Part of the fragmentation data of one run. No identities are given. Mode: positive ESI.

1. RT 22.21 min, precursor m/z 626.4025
strong (>30%): 341.2072 609.4113
medium (5-30%): 553.3089 581.2348 608.7801 614.5640

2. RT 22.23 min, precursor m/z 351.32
strong (>30%): 333.3300
medium (5-30%): 109.0745 127.1512 151.1489 193.2248 293.3132 295.2518 315.3725
weak (<5%): 95.0740 123.1400 163.2052 207.2202 291.2864

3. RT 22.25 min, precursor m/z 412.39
strong (>30%): 352.3640 394.3664 395.3372
medium (5-30%): 141.0912 159.1469 221.0667 227.0971 239.0335 283.2155 331.0482 354.4363 355.7459 356.4239 366.3730 367.4230 370.2066 376.3448 377.3426

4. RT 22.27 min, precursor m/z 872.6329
strong (>30%): 309.2695 855.6647
medium (5-30%): 855.0090
weak (<5%): 812.6762

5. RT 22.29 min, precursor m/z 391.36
strong (>30%): 149.0023 279.0833 373.3176
medium (5-30%): 97.0861 109.1381 119.0599 123.1266 133.0484 151.1395 165.2006 167.0126 177.1418 191.1566 195.0687 333.2990 335.2630 355.4127 374.2780

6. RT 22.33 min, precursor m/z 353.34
strong (>30%): 95.0850 97.1006 109.1008 111.1164 123.1165 137.1322 151.1477 191.1791
medium (5-30%): 121.1006 125.1320 127.1115 135.1164 149.1320 165.1633 177.1633 193.1946 335.2932 336.2964

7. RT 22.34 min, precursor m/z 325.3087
strong (>30%): 95.0850 97.1006 109.1007 111.1163 123.1164 137.1321 151.1479
medium (5-30%): 107.0851 121.1006 125.1318 135.0799 135.1165 149.1320 163.1476 165.1634 177.1630 191.1785 205.1946

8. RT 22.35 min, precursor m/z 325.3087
strong (>30%): 289.2784 307.2846
medium (5-30%): 95.0930 109.0910 111.1358 123.1156 125.1408 137.1239 141.1190 151.1243 165.1863 191.1423 193.2072 205.1684 298.2898
weak (<5%): 183.1793 233.1585 265.2160

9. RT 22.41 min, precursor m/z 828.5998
strong (>30%): 309.2902 811.7031
medium (5-30%): 811.0270
weak (<5%): 353.3188

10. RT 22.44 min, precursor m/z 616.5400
strong (>30%): 477.4685 503.4834 504.4711
medium (5-30%): 461.5000 462.5107 476.4761 502.5197 505.4055 598.6349
weak (<5%): 140.1548 599.5580 601.5651

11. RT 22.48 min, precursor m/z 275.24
strong (>30%): 257.2296
medium (5-30%): 109.0986 149.0649 163.0985 193.2387 201.1670 205.1585 217.1820
weak (<5%): 151.1122 177.2068 215.1833 219.2435 247.2592

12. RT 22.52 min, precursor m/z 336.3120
strong (>30%): 224.1911 301.3110 319.3072
medium (5-30%): 112.0612 163.1616 238.1960 318.2844
weak (<5%): 240.2997 252.2338

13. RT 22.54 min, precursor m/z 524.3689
strong (>30%): 469.1523 506.4139
medium (5-30%): 184.0946

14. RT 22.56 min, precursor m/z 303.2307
strong (>30%): 201.1595 285.2350
medium (5-30%): 149.1537 191.1201 219.1250 233.2080
weak (<5%): 217.2166 247.1674

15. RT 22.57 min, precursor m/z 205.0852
strong (>30%): 135.0768 149.0574
medium (5-30%): 109.1422 123.1500
weak (<5%): 146.9805 161.0809

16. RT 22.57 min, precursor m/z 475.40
strong (>30%): 475.3983
medium (5-30%): 321.2754 345.1241 363.1348 363.2731 401.1863 419.1971
weak (<5%): 209.1506 289.0617 307.0722 403.3535 460.3745

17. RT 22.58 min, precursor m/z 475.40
strong (>30%): 363.2824 419.1859
medium (5-30%): 321.2646 457.3539 460.3686

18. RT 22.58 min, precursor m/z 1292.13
strong (>30%): 952.8683 974.3110 1163.7114 1174.0034 1194.4828 1242.9745
medium (5-30%): 659.3069 703.7004 759.3649 811.6201 845.6238 1008.3307 1068.8088 1140.6604 1192.2152 1221.7358 1236.0530 1275.0149

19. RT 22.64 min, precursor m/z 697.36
strong (>30%): 283.3356 323.3030 610.5014 637.3527 639.3878 679.5430 680.4998
medium (5-30%): 339.9860 552.9369 581.3212 638.3506 651.3280 652.2899 660.7328 661.7135 662.5261 665.4712 688.7363

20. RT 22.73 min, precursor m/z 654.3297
strong (>30%): 581.2413 637.3036
medium (5-30%): 185.8575 393.0890 402.9614 412.1481 525.1885
weak (<5%): 348.0047

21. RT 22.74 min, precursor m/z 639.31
strong (>30%): 583.2478
medium (5-30%): 369.1816 394.0890 395.0907 526.1826 527.1853 582.2446 639.3118
weak (<5%): 393.0855 611.3250

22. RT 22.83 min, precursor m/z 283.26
strong (>30%): 248.2535 265.2567 266.2491
medium (5-30%): 157.1753 171.1193 183.1521 185.2028 199.1507 213.2466 227.1309 247.2447
weak (<5%): 139.1098 151.1817

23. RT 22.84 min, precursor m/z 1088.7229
strong (>30%): 309.2776
medium (5-30%): 171.1375 227.1999
weak (<5%): 133.0855

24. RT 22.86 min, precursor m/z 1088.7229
strong (>30%): 309.2751 1071.8546
medium (5-30%): 1071.2229
weak (<5%): 763.6029

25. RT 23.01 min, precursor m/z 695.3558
strong (>30%): 677.7454 678.6051 686.9723
medium (5-30%): 308.2325 369.1877 437.2572 447.4312 505.4087 506.5818 635.6967 639.4782 660.6720
weak (<5%): 510.5279 657.8455

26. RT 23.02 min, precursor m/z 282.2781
strong (>30%): 247.2427 265.2700

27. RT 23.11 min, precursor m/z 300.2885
strong (>30%): 282.2784 283.2625 300.2895
medium (5-30%): 95.0850 109.1009 239.2370 270.2786 272.2946
weak (<5%): 97.1006 123.1161 140.1431

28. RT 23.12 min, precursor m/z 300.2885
strong (>30%): 283.3105
medium (5-30%): 272.2955

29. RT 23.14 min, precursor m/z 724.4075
strong (>30%): 309.3460 310.3008 638.3342 665.4785 689.4851 706.3663 707.3591 715.4531 716.0895
medium (5-30%): 233.1356 364.3621 539.5790 637.1530 647.4918 648.3000 661.6960 666.4683 675.4874

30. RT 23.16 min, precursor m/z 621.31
strong (>30%): 565.2961
medium (5-30%): 353.2057 566.2870
weak (<5%): 603.5068

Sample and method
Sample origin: Homo sapiens
MS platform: LTQ Orbitrap Velos
Time: 36 h
Extract: MPLEx chloroform phase (lipids)
Treatment: mock infection
Method: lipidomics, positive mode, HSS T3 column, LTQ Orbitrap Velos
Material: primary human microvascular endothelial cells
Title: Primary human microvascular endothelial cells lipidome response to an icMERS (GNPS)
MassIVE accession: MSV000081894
